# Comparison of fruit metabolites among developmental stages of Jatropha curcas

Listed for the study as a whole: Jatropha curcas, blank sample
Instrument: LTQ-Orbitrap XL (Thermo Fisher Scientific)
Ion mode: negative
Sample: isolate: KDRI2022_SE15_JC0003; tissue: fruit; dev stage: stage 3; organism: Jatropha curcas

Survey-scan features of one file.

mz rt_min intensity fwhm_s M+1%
384.040 21.96 1.3e5 10 -
939.142 21.96 1.2e5 10 -
469.030 21.96 1.0e5 10 -
703.091 21.96 9.8e4 6 -
1153.146 21.96 9.4e4 19 -
469.021 21.96 9.3e4 6 -
500.549 21.96 7.2e4 13 -
487.039 21.99 3.5e5 13 59
1409.164 21.99 3.1e5 6 116
692.093 21.99 3.0e5 18 70
393.046 21.99 2.9e5 8 34
769.088 21.99 2.9e5 10 40
944.083 21.99 1.6e5 16 83
1113.664 21.99 1.4e5 10 124
1288.217 21.99 1.4e5 10 91
617.077 21.99 1.2e5 10 -
1029.093 21.99 1.1e5 10 78
1411.170 21.99 7.9e4 6 -
975.086 21.99 7.5e4 8 -
818.160 21.99 7.2e4 8 88
1020.088 21.99 6.8e4 13 88
946.099 22.02 5.6e5 6 76
937.097 22.02 2.2e5 8 106
166.998 22.02 2.1e5 14 -
1162.151 22.02 2.0e5 10 101
939.071 22.02 9.3e4 11 -
1407.151 22.02 9.0e4 6 144
480.041 22.02 8.0e4 11 -
447.056 22.02 7.2e4 11 -
123.009 22.02 6.7e4 14 -
458.030 22.04 4.3e5 11 42
953.590 22.04 3.8e5 10 27
586.069 22.04 1.9e5 6 48
1121.155 22.04 1.1e5 8 -
1414.139 22.04 1.0e5 10 103
458.029 22.07 4.2e5 16 42
453.038 22.07 2.8e5 8 46
650.595 22.07 2.5e5 10 57
586.025 22.07 2.2e5 10 42
494.029 22.07 1.6e5 10 34
1422.636 22.07 9.4e4 5 222
485.024 22.07 8.7e4 16 54
891.204 22.07 7.7e4 18 -
1430.136 22.10 3.8e5 10 107
1119.078 22.10 3.4e5 33 58
559.537 22.10 2.9e5 38 -
953.044 22.10 1.2e5 16 59
509.223 22.10 1.1e5 13 -
1421.130 22.10 8.2e4 13 52
783.740 22.10 6.6e4 13 -
989.065 22.13 4.0e5 16 45
567.265 22.13 2.1e5 8 -
983.063 22.13 1.8e5 18 47
1302.197 22.13 1.5e5 16 -
491.027 22.13 1.4e5 24 40
491.046 22.13 1.2e5 10 -
1153.649 22.13 1.1e5 10 -
983.100 22.13 1.1e5 10 51
1026.572 22.13 7.2e4 13 63
431.083 22.15 1.2e5 11 -
953.031 22.15 8.5e4 18 -
965.052 22.15 6.8e4 8 -
780.207 22.18 6.3e5 10 37
1169.140 22.18 5.0e5 11 112
311.056 22.18 4.1e5 10 17
953.061 22.18 3.9e5 13 -
1385.193 22.18 3.5e5 8 93
909.207 22.18 2.6e5 6 47
1117.099 22.18 2.3e5 15 43
908.146 22.18 2.1e5 8 86
953.120 22.18 2.0e5 18 26
341.066 22.18 1.5e5 8 -
937.080 22.18 1.3e5 18 -
1124.197 22.18 9.2e4 6 -
499.085 22.18 8.5e4 10 -
1303.200 22.20 1.5e5 14 37
494.093 22.20 1.4e5 11 27
1173.058 22.20 1.0e5 21 -
1175.055 22.20 7.3e4 13 -
441.197 22.23 1.1e5 10 -
963.071 22.26 3.2e5 12 52
490.038 22.26 2.2e5 23 56
1040.067 22.26 1.1e5 10 47
559.035 22.29 5.0e5 40 17
199.111 22.29 6.7e4 20 -
225.057 22.34 1.4e5 31 -
199.114 22.37 8.4e4 41 -
1026.070 22.37 7.1e4 27 85
1101.067 22.40 4.3e5 12 56
407.191 22.40 2.7e5 9 19
550.030 22.40 2.2e5 14 53
657.345 22.40 1.5e5 9 -
726.600 22.40 1.4e5 23 90
756.300 22.40 1.2e5 11 41
443.168 22.40 1.2e5 9 -
319.082 22.40 1.1e5 11 -
627.160 22.40 1.1e5 7 -
509.223 22.40 8.3e4 9 -
570.067 22.43 6.0e5 22 -
264.967 22.43 4.9e5 269 -
321.097 22.43 3.0e5 9 -
242.051 22.43 1.4e5 42 -
225.054 22.43 8.7e4 53 -
251.040 22.43 8.2e4 79 -
541.024 22.43 7.8e4 47 -
225.067 22.46 1.1e5 31 -
493.097 22.49 5.1e5 9 25
796.201 22.49 1.8e5 9 -
393.045 22.49 1.7e5 18 31
206.082 22.49 9.6e4 9 -
483.069 22.49 9.6e4 11 -
667.061 22.49 8.4e4 9 -
510.088 22.49 7.6e4 11 -
463.087 22.52 3.1e5 11 31
335.040 22.52 2.6e5 12 -
531.243 22.52 2.3e5 9 -
429.176 22.52 1.5e5 11 -
288.998 22.55 2.1e5 16 -
983.099 22.55 7.3e4 23 -
435.129 22.55 7.3e4 7 -
1161.088 22.55 7.2e4 23 70
1179.098 22.58 5.0e5 11 53
1141.119 22.61 5.0e5 9 45
623.160 22.61 2.7e5 7 -
438.965 22.61 2.1e5 11 -
549.254 22.64 1.3e5 9 -
844.084 22.64 1.2e5 12 89
835.080 22.67 1.1e5 9 105
475.033 22.67 8.0e4 20 -
441.197 22.70 2.5e5 9 -
225.057 22.70 1.7e5 23 -
514.185 22.70 1.5e5 9 -
271.067 22.70 9.2e4 54 -
979.067 22.73 3.9e5 11 35
507.058 22.73 3.7e5 18 16
441.082 22.73 2.6e5 11 25
489.030 22.73 2.1e5 9 33
639.074 22.73 1.3e5 7 -
513.079 22.73 1.3e5 11 -
487.087 22.73 1.0e5 9 -
826.212 22.73 9.6e4 7 -
483.048 22.76 1.6e5 9 58
243.160 22.76 9.2e4 9 -
498.053 22.79 1.6e5 21 62
491.082 22.79 1.2e5 14 -
740.108 22.82 4.4e5 9 34
507.560 22.82 1.9e5 18 32
1365.597 22.82 1.9e5 9 82
599.103 22.82 1.3e5 9 -
705.297 22.82 1.2e5 9 32
173.082 22.82 7.8e4 11 -
997.113 22.82 7.5e4 21 -
1015.124 22.85 6.5e5 21 42
567.170 22.88 5.7e5 9 23
1091.118 22.88 1.8e5 16 47
571.144 22.88 1.2e5 9 -
549.254 22.88 8.0e4 11 -
163.957 22.91 9.1e4 41 -
199.116 22.91 7.7e4 37 -
435.128 22.97 6.5e5 9 19
321.097 22.97 3.0e5 9 21
179.052 22.97 1.2e5 16 -
567.207 22.99 2.9e5 9 27
300.991 23.05 1.2e5 9 -
419.227 23.05 8.3e4 5 -
484.037 23.05 7.8e4 10 65
429.175 23.05 7.8e4 9 -
967.103 23.08 1.5e5 19 55
905.009 23.08 1.1e5 9 -
1131.326 23.08 1.0e5 9 46
319.082 23.11 9.2e4 9 -
519.186 23.14 2.7e5 9 -
868.295 23.14 1.2e5 9 -
735.118 23.14 7.7e4 12 -
555.162 23.14 6.7e4 7 -
507.113 23.17 6.2e5 9 28
1181.166 23.17 7.6e4 10 -
926.263 23.20 5.9e5 9 45
797.124 23.20 4.1e5 9 35
613.131 23.20 2.4e5 10 -
751.114 23.20 1.9e5 9 45
798.216 23.20 1.9e5 9 33
485.085 23.20 1.5e5 10 -
577.658 23.20 1.4e5 9 -
728.157 23.20 1.2e5 7 -
518.216 23.20 1.1e5 16 -
512.103 23.20 8.7e4 9 -
640.150 23.20 8.5e4 9 -
615.128 23.20 8.2e4 9 -
487.082 23.20 7.4e4 9 -
669.077 23.22 1.4e5 9 -
577.137 23.22 1.0e5 9 -
671.074 23.22 8.7e4 7 -
197.045 23.22 8.4e4 10 -
509.222 23.22 7.8e4 7 -
567.207 23.25 9.9e4 12 -
771.121 23.25 7.9e4 9 -
393.176 23.28 9.6e4 11 -
641.113 23.28 9.1e4 5 -
545.128 23.31 4.5e5 9 25
1129.062 23.31 2.0e5 26 58
225.057 23.31 1.6e5 28 -
564.027 23.31 1.3e5 25 68
602.028 23.31 7.2e4 12 -
350.109 23.31 6.9e4 54 -
983.600 23.34 1.1e5 9 -
601.029 23.34 1.0e5 12 -
965.087 23.37 3.0e5 12 42
1161.087 23.37 2.5e5 14 37
435.222 23.37 2.5e5 7 -
1019.075 23.37 1.3e5 16 54
468.043 23.37 1.0e5 12 42
179.043 23.37 6.7e4 44 -
1029.103 23.40 2.1e5 14 43
365.144 23.40 1.2e5 9 -
581.076 23.40 7.9e4 12 -
1203.067 23.40 7.8e4 14 -
1332.207 23.40 7.1e4 18 66
580.040 23.43 1.2e5 18 -
629.113 23.46 6.9e4 9 -
119.035 23.49 7.2e5 144 -
225.065 23.52 1.8e5 20 -
355.102 23.58 3.7e5 14 15
345.170 23.58 7.3e4 7 -
391.139 23.61 1.4e5 11 -
631.165 23.61 9.1e4 11 -
1135.654 23.64 9.6e4 37 -
619.237 23.67 9.7e4 16 -
641.113 23.67 7.1e4 11 -
179.059 23.70 1.0e5 32 -
199.118 23.70 7.3e4 42 -
570.067 23.73 7.7e5 841 -
171.066 23.73 3.0e5 9 -
699.217 23.73 7.3e4 37 -
720.315 23.75 1.8e5 11 45
415.196 23.75 7.7e4 7 -
407.183 23.78 1.2e5 9 -
591.175 23.78 1.1e5 7 -
659.123 23.78 1.0e5 9 -
199.118 23.78 6.8e4 28 -
601.154 23.81 3.1e5 9 32
573.123 23.81 1.2e5 9 -
445.183 23.84 1.3e5 7 -
409.207 23.87 3.6e5 7 -
758.315 23.87 1.4e5 11 -
391.139 23.90 1.2e5 7 -
439.065 23.90 7.1e4 7 -
460.045 23.93 2.1e5 18 -
225.056 23.93 1.0e5 34 -
447.092 23.93 9.8e4 37 -
451.040 23.96 4.2e5 18 46
287.149 23.99 3.1e5 11 -
163.040 23.99 1.2e5 11 -
385.149 24.02 6.9e4 14 -
415.102 24.05 5.2e5 9 24
460.547 24.05 9.4e4 18 44
225.069 24.05 9.1e4 14 -
409.207 24.08 3.2e5 7 16
758.316 24.08 1.5e5 11 45
629.175 24.08 7.5e4 9 -
450.993 24.11 3.3e5 18 19
431.097 24.11 1.8e5 11 -
225.057 24.14 1.7e5 27 -
580.040 24.14 1.4e5 9 41
1161.088 24.17 2.0e5 11 56
983.097 24.17 1.1e5 14 57
371.017 24.17 7.5e4 16 -
443.928 24.17 6.9e4 34 -
617.113 24.20 6.2e5 11 35
355.103 24.20 2.3e5 9 -
398.036 24.20 1.6e5 12 -
257.139 24.20 9.8e4 9 -
480.024 24.23 1.4e5 11 42
754.124 24.23 1.1e5 7 48
684.148 24.23 8.6e4 14 -
489.030 24.26 6.6e5 11 40
419.191 24.26 9.9e4 9 -
386.075 24.26 8.7e4 28 -
384.078 24.29 2.1e5 419 -
1015.044 24.29 1.0e5 11 47
241.144 24.32 1.3e5 9 -
395.110 24.35 1.9e5 472 -
652.159 24.35 1.7e5 11 -
349.056 24.35 1.4e5 9 -
405.176 24.35 1.3e5 7 -
474.061 24.37 9.2e4 7 -
583.108 24.40 2.2e5 11 32
837.597 24.40 7.2e4 21 -
481.134 24.46 3.6e5 11 23
435.128 24.46 1.4e5 9 -
683.144 24.46 8.7e4 9 -
472.045 24.46 7.1e4 9 -
225.064 24.49 3.0e5 12 -
377.050 24.49 2.3e5 9 27
837.095 24.49 8.4e4 21 -
580.542 24.52 8.9e4 16 -
791.085 24.52 8.8e4 11 -
1161.087 24.55 2.5e5 18 50
225.057 24.55 1.6e5 16 -
225.070 24.55 6.6e4 58 -
165.040 24.58 1.1e5 9 -
147.030 24.58 7.7e4 23 -
199.119 24.58 7.5e4 48 -
437.053 24.61 3.2e5 11 24
580.040 24.67 1.1e5 16 30
279.090 24.70 1.9e5 11 -
963.499 24.70 1.3e5 106 -
191.035 24.70 7.2e4 16 -
179.059 24.73 1.4e5 11 -
453.055 24.76 3.2e5 9 58
279.123 24.76 2.9e5 11 -
325.128 24.76 2.2e5 11 -
433.113 24.76 2.0e5 7 -
581.186 24.76 1.3e5 12 -
459.186 24.76 7.6e4 11 -
339.217 24.79 7.6e5 11 16
397.076 24.79 3.1e5 11 -
381.014 24.79 1.2e5 108 -
713.155 24.79 1.0e5 12 -
257.175 24.79 8.4e4 30 -
174.956 24.82 7.4e4 34 -
493.227 24.85 1.9e5 11 26
451.040 24.85 1.1e5 12 -
431.097 24.85 8.2e4 12 -
225.067 24.88 8.4e4 21 -
225.065 24.91 2.5e5 48 -
577.697 24.91 8.5e4 30 -
401.021 25.02 4.4e5 769 -
225.054 25.02 1.3e5 9 -
649.248 25.02 8.7e4 14 -
180.989 25.05 4.4e5 46 -
437.054 25.05 3.9e5 9 19
225.056 25.05 1.7e5 23 -
199.115 25.05 7.7e4 28 -
350.097 25.11 2.6e5 823 -
268.961 25.11 6.6e4 83 -
244.985 25.14 7.0e5 41 -
179.053 25.17 1.2e5 16 -
493.227 25.20 1.2e5 12 -
509.201 25.29 1.3e5 9 -
179.051 25.29 7.7e4 14 -
649.248 25.32 1.3e5 9 28
572.064 25.38 1.5e5 340 20
515.248 25.52 1.2e5 7 -
221.962 25.61 3.0e5 884 -
187.097 25.61 2.8e5 11 -
350.108 25.61 9.1e4 27 -
225.056 25.70 1.7e5 16 -
167.035 25.70 1.0e5 12 -
415.102 25.73 4.1e5 7 17
529.167 25.73 2.8e5 769 -
510.153 25.73 1.3e5 237 -
269.087 25.73 7.0e4 42 -
408.165 25.76 1.1e5 9 -
225.057 25.79 3.1e5 12 -
225.065 25.79 2.2e5 23 -
225.067 25.82 1.1e5 48 -
179.060 25.82 6.9e4 27 -
601.118 25.85 3.2e5 11 30
193.035 25.85 2.7e5 317 -
239.128 25.85 2.4e5 11 -
493.227 25.85 1.9e5 18 -
921.061 25.85 8.3e4 12 -
343.045 25.88 5.9e5 9 15
854.206 25.88 4.7e5 9 43
1057.207 25.88 3.1e5 7 37
541.074 25.88 2.9e5 9 24
725.066 25.88 2.3e5 11 44
568.092 25.91 9.8e4 9 -
225.057 26.03 1.6e5 11 -
112.985 26.03 1.3e5 166 -
399.024 26.09 7.4e5 799 -
179.060 26.14 1.1e5 18 -
179.051 26.14 8.1e4 14 -
493.227 26.17 3.4e5 12 27
491.212 26.20 1.1e5 7 -
805.327 26.20 1.0e5 9 48
411.165 26.23 9.2e4 11 -
469.228 26.26 2.0e5 11 -
601.227 26.29 8.1e4 25 -
643.201 26.29 7.8e4 9 -
291.134 26.32 7.9e5 9 20
281.105 26.32 1.7e5 9 -
489.269 26.32 1.5e5 9 -
465.097 26.32 1.1e5 9 -
594.237 26.35 1.1e5 11 -
308.124 26.35 9.0e4 11 -
810.216 26.38 1.2e5 7 42
497.084 26.38 9.3e4 7 -
161.960 26.41 1.4e5 161 -
661.399 26.41 8.9e4 60 -
199.110 26.44 8.0e4 145 -
299.186 26.44 6.9e4 11 -
493.227 26.53 2.5e5 12 24
225.056 26.59 1.4e5 18 -
128.035 26.59 8.1e4 35 -
179.052 26.62 7.5e4 12 -
699.217 26.68 8.5e4 80 -
225.067 26.73 1.1e5 21 -
179.052 26.73 6.7e4 19 -
